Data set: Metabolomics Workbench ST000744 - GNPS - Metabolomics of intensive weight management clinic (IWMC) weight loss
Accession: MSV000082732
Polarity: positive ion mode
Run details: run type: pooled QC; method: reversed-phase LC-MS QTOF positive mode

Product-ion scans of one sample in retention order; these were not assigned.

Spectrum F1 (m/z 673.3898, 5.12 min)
Mz:656.531 height:50
Mz:656.488 height:17
Mz:656.449 height:100
Mz:638.491 height:49
Mz:566.069 height:62
Mz:184.073 height:84

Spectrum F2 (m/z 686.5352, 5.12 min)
Mz:686.531 height:51
Mz:676.555 height:12
Mz:675.543 height:100
Mz:638.455 height:26
Mz:514.459 height:25
Mz:391.286 height:99
Mz:279.155 height:27
Mz:205.088 height:10
Mz:184.072 height:30
Mz:149.023 height:31

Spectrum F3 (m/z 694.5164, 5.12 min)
Mz:694.517 height:100
Mz:665.469 height:3
Mz:664.977 height:4
Mz:654.422 height:3
Mz:579.534 height:42
Mz:493.476 height:2
Mz:492.480 height:7
Mz:474.472 height:6
Mz:448.779 height:2
Mz:407.261 height:1

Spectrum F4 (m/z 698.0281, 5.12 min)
Mz:698.030 height:12
Mz:639.454 height:100
Mz:638.454 height:91
Mz:638.154 height:3
Mz:515.462 height:59
Mz:514.458 height:72
Mz:492.470 height:2
Mz:475.467 height:2
Mz:474.461 height:3
Mz:146.981 height:3

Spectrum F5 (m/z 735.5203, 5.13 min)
Mz:735.528 height:74
Mz:705.511 height:9
Mz:698.519 height:9
Mz:697.523 height:22
Mz:677.549 height:100
Mz:676.540 height:20
Mz:676.459 height:6
Mz:617.174 height:12
Mz:185.073 height:8
Mz:184.072 height:24

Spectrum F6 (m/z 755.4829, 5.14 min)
Mz:697.524 height:100
Mz:696.489 height:3
Mz:696.468 height:9
Mz:638.451 height:45
Mz:572.518 height:2
Mz:572.499 height:11
Mz:514.460 height:22
Mz:477.390 height:5
Mz:184.070 height:8
Mz:86.099 height:3

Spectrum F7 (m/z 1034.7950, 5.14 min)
Mz:1034.792 height:97
Mz:698.531 height:21
Mz:698.506 height:20
Mz:697.579 height:6
Mz:697.532 height:100
Mz:697.484 height:10
Mz:644.301 height:33
Mz:643.294 height:6
Mz:638.455 height:20
Mz:414.276 height:29

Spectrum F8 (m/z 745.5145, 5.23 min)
Mz:745.519 height:41
Mz:713.488 height:100
Mz:701.555 height:2
Mz:689.390 height:5
Mz:642.420 height:7
Mz:633.354 height:2
Mz:633.332 height:4
Mz:220.177 height:4
Mz:219.173 height:10
Mz:184.072 height:3

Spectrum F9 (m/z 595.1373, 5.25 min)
Mz:595.139 height:24
Mz:355.065 height:100
Mz:317.110 height:38
Mz:299.061 height:16
Mz:297.082 height:94
Mz:281.061 height:39
Mz:281.048 height:91
Mz:266.996 height:20
Mz:223.063 height:27
Mz:207.030 height:15

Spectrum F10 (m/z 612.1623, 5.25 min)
Mz:612.164 height:100
Mz:595.137 height:29
Mz:373.081 height:10
Mz:371.103 height:7
Mz:355.069 height:86
Mz:299.060 height:11
Mz:297.082 height:66
Mz:281.050 height:98
Mz:223.063 height:26
Mz:207.031 height:14

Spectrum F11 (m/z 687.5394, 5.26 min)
Mz:687.543 height:100
Mz:585.189 height:4
Mz:392.294 height:13
Mz:391.285 height:10
Mz:280.164 height:3
Mz:279.157 height:5
Mz:205.082 height:1
Mz:184.072 height:34
Mz:150.025 height:2
Mz:149.020 height:5

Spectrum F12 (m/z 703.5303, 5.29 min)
Mz:701.331 height:3
Mz:685.562 height:6
Mz:186.078 height:15
Mz:185.076 height:35
Mz:184.073 height:100
Mz:124.999 height:2

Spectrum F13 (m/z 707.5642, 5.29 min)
Mz:707.567 height:100
Mz:705.289 height:1
Mz:648.493 height:20
Mz:524.507 height:11
Mz:500.479 height:1
Mz:494.484 height:2
Mz:429.240 height:2

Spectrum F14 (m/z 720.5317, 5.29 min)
Mz:720.535 height:100
Mz:691.006 height:5
Mz:680.451 height:1
Mz:680.430 height:1
Mz:621.341 height:6
Mz:518.496 height:5
Mz:500.480 height:3
Mz:461.797 height:2
Mz:280.266 height:2
Mz:184.072 height:5

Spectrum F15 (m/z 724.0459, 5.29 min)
Mz:724.042 height:12
Mz:722.236 height:2
Mz:665.473 height:89
Mz:664.469 height:100
Mz:541.479 height:55
Mz:540.479 height:83
Mz:518.493 height:2
Mz:501.488 height:2
Mz:500.490 height:4
Mz:146.980 height:4

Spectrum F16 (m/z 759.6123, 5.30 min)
Mz:759.606 height:28
Mz:701.563 height:100
Mz:184.073 height:23

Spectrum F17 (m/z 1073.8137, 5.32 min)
Mz:1073.825 height:97
Mz:724.559 height:2
Mz:724.521 height:6
Mz:723.542 height:100
Mz:665.484 height:3
Mz:664.487 height:8
Mz:664.463 height:14
Mz:664.436 height:3
Mz:643.328 height:5
Mz:540.481 height:12

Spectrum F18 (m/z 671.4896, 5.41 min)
Mz:654.447 height:100
Mz:653.441 height:1
Mz:534.383 height:5
Mz:520.375 height:3
Mz:516.365 height:1
Mz:414.344 height:1
Mz:413.325 height:1
Mz:386.297 height:2
Mz:120.089 height:4
Mz:119.085 height:11

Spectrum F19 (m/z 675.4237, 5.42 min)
Mz:675.423 height:100
Mz:657.535 height:1
Mz:617.176 height:2
Mz:184.073 height:22
Mz:124.999 height:1

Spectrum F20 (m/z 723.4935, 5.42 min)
Mz:721.204 height:2
Mz:664.467 height:100
Mz:540.475 height:70
Mz:184.073 height:2
Mz:146.982 height:2

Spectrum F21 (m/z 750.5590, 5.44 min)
Mz:750.558 height:100
Mz:720.533 height:1
Mz:711.537 height:1
Mz:692.606 height:1
Mz:692.562 height:2
Mz:691.491 height:18
Mz:690.483 height:2
Mz:567.497 height:11
Mz:566.490 height:2
Mz:184.072 height:2

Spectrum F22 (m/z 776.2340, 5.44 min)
Mz:776.235 height:100
Mz:741.198 height:26
Mz:519.139 height:9
Mz:503.109 height:23
Mz:445.122 height:33
Mz:429.090 height:30
Mz:371.103 height:58
Mz:355.071 height:50
Mz:341.019 height:20
Mz:281.052 height:23

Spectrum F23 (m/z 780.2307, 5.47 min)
Mz:780.233 height:100
Mz:745.189 height:19
Mz:449.119 height:6
Mz:447.117 height:6
Mz:431.089 height:6
Mz:375.098 height:6
Mz:374.101 height:5
Mz:373.100 height:14
Mz:357.066 height:14
Mz:184.073 height:88

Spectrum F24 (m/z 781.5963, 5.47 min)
Mz:746.191 height:6
Mz:374.102 height:4
Mz:373.099 height:4
Mz:372.107 height:3
Mz:358.068 height:4
Mz:357.069 height:5
Mz:356.066 height:3
Mz:185.075 height:14
Mz:184.073 height:100

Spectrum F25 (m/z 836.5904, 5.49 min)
Mz:836.596 height:42
Mz:818.614 height:22
Mz:809.532 height:3
Mz:778.612 height:4
Mz:778.537 height:100
Mz:776.506 height:6
Mz:711.543 height:3
Mz:429.376 height:8
Mz:184.072 height:17
Mz:165.092 height:3

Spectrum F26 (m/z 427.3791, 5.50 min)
Mz:427.385 height:75
Mz:410.406 height:14
Mz:383.185 height:16
Mz:315.253 height:22
Mz:301.139 height:16
Mz:297.253 height:9
Mz:185.116 height:100
Mz:149.106 height:12
Mz:139.115 height:34
Mz:121.098 height:10

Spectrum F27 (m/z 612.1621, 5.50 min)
Mz:612.161 height:100
Mz:595.140 height:41
Mz:371.099 height:12
Mz:355.071 height:40
Mz:355.045 height:4
Mz:297.086 height:26
Mz:281.051 height:45
Mz:223.071 height:6
Mz:223.060 height:8
Mz:207.035 height:11

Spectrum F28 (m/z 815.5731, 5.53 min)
Mz:815.561 height:100
Mz:798.554 height:5
Mz:757.550 height:31
Mz:756.543 height:5
Mz:730.551 height:6
Mz:626.530 height:6
Mz:233.192 height:7
Mz:219.173 height:25
Mz:184.075 height:6
Mz:184.068 height:3

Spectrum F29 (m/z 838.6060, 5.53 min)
Mz:838.611 height:37
Mz:820.622 height:5
Mz:780.557 height:100
Mz:753.525 height:3
Mz:570.457 height:1
Mz:184.072 height:13

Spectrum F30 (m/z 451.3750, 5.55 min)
Mz:451.369 height:100
Mz:409.332 height:11
Mz:392.361 height:5
Mz:391.331 height:5
Mz:373.312 height:6
Mz:335.253 height:5
Mz:165.093 height:6
Mz:151.074 height:5
Mz:60.062 height:6
Mz:59.062 height:18

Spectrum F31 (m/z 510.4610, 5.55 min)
Mz:510.459 height:100
Mz:493.497 height:4
Mz:493.455 height:9
Mz:493.419 height:16
Mz:475.451 height:14
Mz:469.312 height:18
Mz:283.174 height:17
Mz:184.080 height:8
Mz:177.090 height:5
Mz:59.064 height:17

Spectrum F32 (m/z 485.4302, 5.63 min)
Mz:485.432 height:100
Mz:256.269 height:2
Mz:59.063 height:24

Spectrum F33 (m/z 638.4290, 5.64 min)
Mz:638.436 height:42
Mz:621.310 height:100
Mz:565.249 height:12
Mz:509.182 height:17
Mz:453.120 height:7
Mz:335.176 height:4
Mz:279.109 height:2
Mz:271.207 height:2
Mz:223.052 height:4
Mz:88.112 height:7

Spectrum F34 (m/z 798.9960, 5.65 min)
Mz:781.557 height:14
Mz:780.654 height:14
Mz:780.599 height:25
Mz:780.531 height:7
Mz:752.528 height:10
Mz:391.294 height:20
Mz:391.278 height:42
Mz:185.073 height:9
Mz:184.074 height:100
Mz:149.023 height:23

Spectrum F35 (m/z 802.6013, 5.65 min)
Mz:799.996 height:3
Mz:785.533 height:45
Mz:743.465 height:7
Mz:729.471 height:7
Mz:673.408 height:2
Mz:619.471 height:7
Mz:220.177 height:70
Mz:219.174 height:100
Mz:204.145 height:2
Mz:203.142 height:6

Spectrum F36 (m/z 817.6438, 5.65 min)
Mz:817.638 height:15
Mz:759.562 height:78
Mz:758.567 height:20
Mz:744.459 height:12
Mz:730.539 height:100
Mz:688.403 height:11
Mz:576.262 height:9
Mz:364.192 height:11
Mz:219.173 height:27
Mz:184.072 height:26

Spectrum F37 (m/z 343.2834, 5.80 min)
Mz:343.284 height:31
Mz:327.020 height:7
Mz:265.281 height:5
Mz:265.267 height:10
Mz:264.266 height:98
Mz:256.261 height:7
Mz:185.074 height:5
Mz:184.074 height:100
Mz:124.997 height:7
Mz:82.067 height:5

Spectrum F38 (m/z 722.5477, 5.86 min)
Mz:722.549 height:100
Mz:720.245 height:1
Mz:693.017 height:5
Mz:682.462 height:1
Mz:682.437 height:1
Mz:520.507 height:5
Mz:503.497 height:1
Mz:502.501 height:5
Mz:462.795 height:2
Mz:184.072 height:2

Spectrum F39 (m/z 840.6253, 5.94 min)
Mz:840.624 height:23
Mz:782.572 height:100
Mz:184.073 height:11

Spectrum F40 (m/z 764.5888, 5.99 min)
Mz:751.569 height:1
Mz:706.540 height:15
Mz:623.505 height:100
Mz:579.540 height:3
Mz:337.273 height:8
Mz:184.072 height:14

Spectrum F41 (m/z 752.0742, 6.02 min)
Mz:752.076 height:6
Mz:750.188 height:2
Mz:749.140 height:2
Mz:693.503 height:71
Mz:692.501 height:100
Mz:569.511 height:42
Mz:568.510 height:71
Mz:478.335 height:2
Mz:184.072 height:5
Mz:146.981 height:3

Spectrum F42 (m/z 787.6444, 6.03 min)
Mz:729.596 height:100
Mz:728.519 height:3
Mz:728.489 height:6
Mz:728.450 height:3
Mz:727.566 height:11
Mz:646.494 height:10
Mz:604.497 height:3
Mz:479.338 height:3
Mz:478.330 height:4
Mz:184.074 height:33

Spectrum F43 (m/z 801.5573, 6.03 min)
Mz:801.560 height:100
Mz:799.014 height:1
Mz:788.524 height:1
Mz:784.557 height:1
Mz:784.521 height:3
Mz:784.503 height:1
Mz:754.524 height:1
Mz:478.343 height:1
Mz:219.173 height:36
Mz:184.075 height:9

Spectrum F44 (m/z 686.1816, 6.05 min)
Mz:686.180 height:100
Mz:429.089 height:14
Mz:371.101 height:47
Mz:355.071 height:71
Mz:341.021 height:5
Mz:297.083 height:11
Mz:281.052 height:25
Mz:267.000 height:7
Mz:223.064 height:12
Mz:207.031 height:6

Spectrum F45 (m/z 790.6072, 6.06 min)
Mz:732.555 height:100
Mz:730.208 height:1
Mz:649.525 height:7
Mz:404.395 height:1
Mz:369.356 height:3
Mz:184.073 height:17

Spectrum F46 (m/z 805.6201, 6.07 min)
Mz:805.621 height:100
Mz:803.990 height:2
Mz:787.611 height:1
Mz:782.572 height:4
Mz:746.483 height:4
Mz:745.472 height:1
Mz:622.491 height:4
Mz:621.485 height:1
Mz:184.073 height:49
Mz:124.999 height:1

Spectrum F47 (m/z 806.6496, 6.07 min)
Mz:804.001 height:25
Mz:550.331 height:4
Mz:496.341 height:8
Mz:185.168 height:5
Mz:185.066 height:4
Mz:184.961 height:5
Mz:184.856 height:3
Mz:184.073 height:100
Mz:125.000 height:11
Mz:86.097 height:5

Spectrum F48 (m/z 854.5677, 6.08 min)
Mz:854.570 height:100
Mz:819.210 height:37
Mz:447.119 height:19
Mz:373.100 height:26
Mz:359.068 height:15
Mz:358.067 height:16
Mz:357.067 height:41
Mz:356.070 height:22
Mz:355.068 height:20
Mz:343.016 height:16

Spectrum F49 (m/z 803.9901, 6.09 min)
Mz:786.577 height:4
Mz:784.582 height:34
Mz:783.577 height:100
Mz:782.568 height:97
Mz:745.554 height:4
Mz:745.495 height:8
Mz:621.491 height:11
Mz:603.532 height:15
Mz:185.074 height:10
Mz:184.073 height:82

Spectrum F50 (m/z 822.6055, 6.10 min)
Mz:822.595 height:100
Mz:815.556 height:1
Mz:807.586 height:1
Mz:764.566 height:23
Mz:763.468 height:1
Mz:740.601 height:1
Mz:740.571 height:1
Mz:184.072 height:11

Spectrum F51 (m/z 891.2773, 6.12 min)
Mz:891.280 height:100
Mz:833.594 height:29
Mz:832.589 height:3
Mz:820.580 height:4
Mz:808.582 height:3
Mz:806.571 height:8
Mz:631.552 height:5
Mz:630.564 height:3
Mz:184.072 height:4
Mz:59.062 height:5

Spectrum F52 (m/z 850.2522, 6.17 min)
Mz:850.251 height:100
Mz:815.215 height:14
Mz:503.109 height:4
Mz:445.122 height:16
Mz:429.090 height:12
Mz:371.102 height:25
Mz:355.070 height:33
Mz:341.019 height:8
Mz:297.084 height:3
Mz:281.051 height:8

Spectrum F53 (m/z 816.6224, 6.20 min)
Mz:816.618 height:25
Mz:782.574 height:1
Mz:758.572 height:100
Mz:184.072 height:11

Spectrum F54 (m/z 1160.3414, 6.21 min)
Mz:1160.343 height:61
Mz:805.610 height:4
Mz:804.556 height:51
Mz:782.571 height:36
Mz:781.560 height:14
Mz:780.551 height:100
Mz:758.575 height:64
Mz:745.462 height:4
Mz:721.468 height:7
Mz:184.073 height:9

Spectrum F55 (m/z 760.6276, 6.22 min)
Mz:758.152 height:13
Mz:498.346 height:2
Mz:497.345 height:3
Mz:186.077 height:35
Mz:185.075 height:60
Mz:184.072 height:100
Mz:124.999 height:7
Mz:86.097 height:3

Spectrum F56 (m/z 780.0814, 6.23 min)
Mz:778.072 height:4
Mz:760.580 height:61
Mz:759.572 height:88
Mz:758.569 height:67
Mz:721.478 height:100
Mz:597.486 height:77
Mz:575.503 height:22
Mz:185.076 height:5
Mz:184.071 height:46
Mz:146.981 height:9

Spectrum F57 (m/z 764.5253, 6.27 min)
Mz:764.530 height:96
Mz:623.504 height:100
Mz:579.536 height:57

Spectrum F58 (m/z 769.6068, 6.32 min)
Mz:758.569 height:1
Mz:752.555 height:9
Mz:580.540 height:100
Mz:579.535 height:11
Mz:184.073 height:2

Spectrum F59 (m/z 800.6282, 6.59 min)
Mz:790.568 height:3
Mz:773.596 height:2
Mz:772.571 height:1
Mz:768.590 height:3
Mz:742.578 height:100
Mz:186.078 height:2
Mz:185.077 height:4
Mz:184.073 height:31

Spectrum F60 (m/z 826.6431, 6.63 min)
Mz:826.633 height:45
Mz:808.646 height:2
Mz:768.588 height:100
Mz:766.599 height:2
Mz:184.073 height:13

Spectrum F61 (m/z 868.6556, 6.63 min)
Mz:868.650 height:27
Mz:810.599 height:100
Mz:768.591 height:2
Mz:184.072 height:10

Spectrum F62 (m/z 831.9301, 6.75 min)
Mz:812.607 height:31
Mz:811.606 height:87
Mz:810.602 height:91
Mz:773.592 height:20
Mz:773.506 height:100
Mz:772.568 height:29
Mz:649.515 height:81
Mz:648.577 height:17
Mz:185.075 height:12
Mz:184.074 height:86

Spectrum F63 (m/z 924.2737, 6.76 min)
Mz:924.270 height:100
Mz:889.235 height:11
Mz:889.204 height:4
Mz:503.110 height:3
Mz:445.121 height:13
Mz:429.087 height:17
Mz:371.099 height:17
Mz:355.069 height:24
Mz:341.015 height:7
Mz:281.051 height:6

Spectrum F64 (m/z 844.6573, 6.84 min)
Mz:844.646 height:30
Mz:786.602 height:100
Mz:184.072 height:12

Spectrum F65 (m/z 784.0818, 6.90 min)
Mz:782.082 height:1
Mz:185.076 height:7
Mz:184.073 height:100
Mz:125.001 height:2
Mz:86.096 height:1

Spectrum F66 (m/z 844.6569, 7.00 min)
Mz:786.602 height:100
Mz:184.073 height:15

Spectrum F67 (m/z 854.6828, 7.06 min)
Mz:796.617 height:100
Mz:795.618 height:1
Mz:184.074 height:11

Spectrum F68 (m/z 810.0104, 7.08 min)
Mz:807.993 height:1
Mz:807.629 height:1
Mz:791.620 height:1
Mz:785.660 height:1
Mz:750.515 height:9
Mz:626.526 height:5
Mz:625.532 height:1
Mz:185.076 height:1
Mz:184.073 height:100
Mz:124.999 height:3

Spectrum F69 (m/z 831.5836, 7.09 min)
Mz:773.656 height:17
Mz:773.616 height:100
Mz:772.574 height:9
Mz:772.558 height:11
Mz:772.533 height:13
Mz:553.529 height:10
Mz:534.516 height:9
Mz:528.342 height:9
Mz:506.356 height:14
Mz:184.074 height:42

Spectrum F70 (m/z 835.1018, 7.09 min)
Mz:776.525 height:100
Mz:775.523 height:51
Mz:652.537 height:65
Mz:651.529 height:64
Mz:630.561 height:10
Mz:630.533 height:3
Mz:629.545 height:9
Mz:491.256 height:2
Mz:184.073 height:20
Mz:146.979 height:8

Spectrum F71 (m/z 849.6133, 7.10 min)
Mz:835.625 height:10
Mz:793.626 height:4
Mz:793.604 height:4
Mz:790.582 height:11
Mz:790.514 height:7
Mz:762.602 height:100
Mz:666.574 height:7
Mz:186.076 height:5
Mz:185.076 height:13
Mz:184.074 height:70

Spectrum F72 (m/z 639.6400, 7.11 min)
Mz:622.421 height:13
Mz:552.568 height:11
Mz:552.534 height:33
Mz:534.529 height:100
Mz:311.294 height:21
Mz:284.272 height:11
Mz:283.262 height:46
Mz:282.284 height:21
Mz:264.267 height:28
Mz:88.112 height:100

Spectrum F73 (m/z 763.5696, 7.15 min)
Mz:761.165 height:12
Mz:511.357 height:3
Mz:510.357 height:2
Mz:185.076 height:40
Mz:184.073 height:100
Mz:125.000 height:6
Mz:86.097 height:2

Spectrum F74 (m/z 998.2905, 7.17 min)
Mz:998.291 height:100
Mz:963.252 height:17
Mz:519.139 height:4
Mz:503.108 height:11
Mz:445.121 height:17
Mz:429.089 height:20
Mz:371.102 height:26
Mz:355.071 height:22
Mz:341.018 height:8
Mz:281.051 height:7

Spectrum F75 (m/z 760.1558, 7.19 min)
Mz:758.208 height:2
Mz:742.626 height:4
Mz:741.630 height:2
Mz:185.076 height:13
Mz:184.073 height:100
Mz:124.999 height:3
Mz:86.097 height:1

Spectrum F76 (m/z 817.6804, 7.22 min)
Mz:817.675 height:100
Mz:815.071 height:1
Mz:799.673 height:2
Mz:761.597 height:1
Mz:759.638 height:12
Mz:759.566 height:2
Mz:758.606 height:2
Mz:758.518 height:1
Mz:465.346 height:4
Mz:184.073 height:17

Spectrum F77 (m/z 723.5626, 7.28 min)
Mz:723.565 height:79
Mz:582.546 height:100
Mz:581.542 height:22
Mz:580.537 height:26
Mz:579.538 height:2

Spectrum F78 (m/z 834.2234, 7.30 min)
Mz:834.221 height:100
Mz:775.581 height:36
Mz:774.577 height:12
Mz:651.589 height:22
Mz:650.586 height:12
Mz:445.120 height:14
Mz:429.089 height:12
Mz:371.102 height:30
Mz:355.069 height:29
Mz:341.020 height:7

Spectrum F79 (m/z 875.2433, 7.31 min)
Mz:875.250 height:100
Mz:838.648 height:3
Mz:817.649 height:7
Mz:817.623 height:3
Mz:816.651 height:3
Mz:788.618 height:99
Mz:788.568 height:3
Mz:185.080 height:4
Mz:184.073 height:27
Mz:59.062 height:6

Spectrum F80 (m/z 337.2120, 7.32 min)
Mz:337.212 height:47
Mz:279.098 height:6
Mz:263.237 height:4
Mz:216.953 height:2
Mz:207.095 height:2
Mz:201.044 height:2
Mz:95.087 height:3
Mz:81.069 height:3
Mz:67.057 height:2
Mz:59.063 height:100

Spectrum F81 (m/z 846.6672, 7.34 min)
Mz:788.618 height:100
Mz:184.073 height:13

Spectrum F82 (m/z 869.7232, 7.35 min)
Mz:869.721 height:17
Mz:811.670 height:100
Mz:811.601 height:8
Mz:810.589 height:1
Mz:184.073 height:14

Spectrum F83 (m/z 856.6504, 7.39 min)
Mz:856.644 height:100
Mz:798.635 height:85
Mz:797.536 height:2
Mz:796.630 height:3
Mz:184.073 height:15

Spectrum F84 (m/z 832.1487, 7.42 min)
Mz:829.072 height:2
Mz:813.691 height:2
Mz:774.660 height:38
Mz:773.653 height:39
Mz:773.529 height:2
Mz:773.506 height:2
Mz:649.515 height:3
Mz:185.076 height:6
Mz:184.073 height:100
Mz:124.998 height:2

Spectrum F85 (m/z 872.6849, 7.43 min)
Mz:814.635 height:100
Mz:184.073 height:12

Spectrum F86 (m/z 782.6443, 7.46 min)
Mz:782.653 height:43
Mz:764.640 height:100
Mz:723.542 height:6
Mz:723.502 height:11
Mz:620.590 height:7
Mz:602.589 height:40
Mz:599.495 height:7
Mz:584.572 height:9
Mz:262.251 height:23
Mz:184.072 height:46

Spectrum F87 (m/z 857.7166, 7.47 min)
Mz:800.657 height:1
Mz:799.742 height:2
Mz:799.657 height:100
Mz:798.636 height:3
Mz:797.654 height:5
Mz:797.603 height:1
Mz:736.574 height:1
Mz:184.073 height:12

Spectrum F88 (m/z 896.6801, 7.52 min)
Mz:893.824 height:4
Mz:878.717 height:5
Mz:838.631 height:100
Mz:837.577 height:85
Mz:821.660 height:5
Mz:811.628 height:3
Mz:713.582 height:26
Mz:691.631 height:3
Mz:691.594 height:3
Mz:184.072 height:11

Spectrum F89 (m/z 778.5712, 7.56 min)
Mz:778.581 height:100
Mz:743.626 height:2
Mz:637.555 height:8
Mz:420.328 height:3
Mz:392.306 height:4
Mz:392.287 height:5
Mz:387.291 height:11
Mz:359.255 height:2
Mz:184.073 height:3
Mz:116.142 height:3

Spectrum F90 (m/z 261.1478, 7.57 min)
Mz:226.190 height:13
Mz:201.028 height:24
Mz:160.041 height:16
Mz:159.997 height:27
Mz:159.036 height:5
Mz:99.978 height:36
Mz:98.977 height:100

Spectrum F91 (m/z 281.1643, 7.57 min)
Mz:281.164 height:21
Mz:207.092 height:14
Mz:206.089 height:6
Mz:151.027 height:100
Mz:150.026 height:78
Mz:149.023 height:53
Mz:123.034 height:4
Mz:122.032 height:3
Mz:121.029 height:4
Mz:93.035 height:3

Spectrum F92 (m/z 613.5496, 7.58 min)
Mz:613.549 height:51
Mz:596.529 height:10
Mz:578.514 height:100
Mz:340.285 height:10
Mz:339.283 height:10
Mz:338.278 height:10
Mz:316.281 height:7
Mz:315.280 height:11
Mz:314.279 height:12
Mz:313.272 height:7

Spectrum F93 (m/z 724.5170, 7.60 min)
Mz:724.516 height:41
Mz:665.456 height:2
Mz:664.458 height:100
Mz:663.452 height:7
Mz:608.396 height:24
Mz:607.391 height:4
Mz:552.332 height:14
Mz:551.328 height:4
Mz:496.268 height:8
Mz:495.264 height:3

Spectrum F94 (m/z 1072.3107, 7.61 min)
Mz:1072.313 height:100
Mz:1037.278 height:15
Mz:519.140 height:3
Mz:503.110 height:7
Mz:445.121 height:14
Mz:429.089 height:14
Mz:371.103 height:19
Mz:355.071 height:21
Mz:341.019 height:6
Mz:281.052 height:6

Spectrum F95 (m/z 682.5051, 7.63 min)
Mz:665.460 height:100
Mz:664.459 height:2
Mz:609.396 height:22
Mz:608.396 height:5
Mz:553.334 height:11
Mz:552.329 height:6
Mz:497.273 height:9
Mz:496.271 height:7
Mz:441.212 height:1
Mz:440.203 height:2

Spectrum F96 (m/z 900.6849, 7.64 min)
Mz:900.681 height:100
Mz:847.682 height:1
Mz:842.670 height:5
Mz:842.635 height:2
Mz:841.632 height:1
Mz:841.562 height:1
Mz:815.700 height:2
Mz:813.689 height:14
Mz:602.338 height:1
Mz:184.072 height:7

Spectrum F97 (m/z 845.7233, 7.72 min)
Mz:845.720 height:23
Mz:787.670 height:100
Mz:184.073 height:17

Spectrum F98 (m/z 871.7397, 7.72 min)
Mz:871.737 height:20
Mz:813.687 height:100
Mz:812.573 height:2
Mz:184.073 height:15

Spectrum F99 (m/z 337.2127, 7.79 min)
Mz:337.215 height:52
Mz:59.063 height:100

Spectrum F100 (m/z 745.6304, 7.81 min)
Mz:743.259 height:6
Mz:727.628 height:6
Mz:727.605 height:2
Mz:604.607 height:100
Mz:604.540 height:9
Mz:586.616 height:3
Mz:586.597 height:19
Mz:586.566 height:8
Mz:184.078 height:5
Mz:184.068 height:3
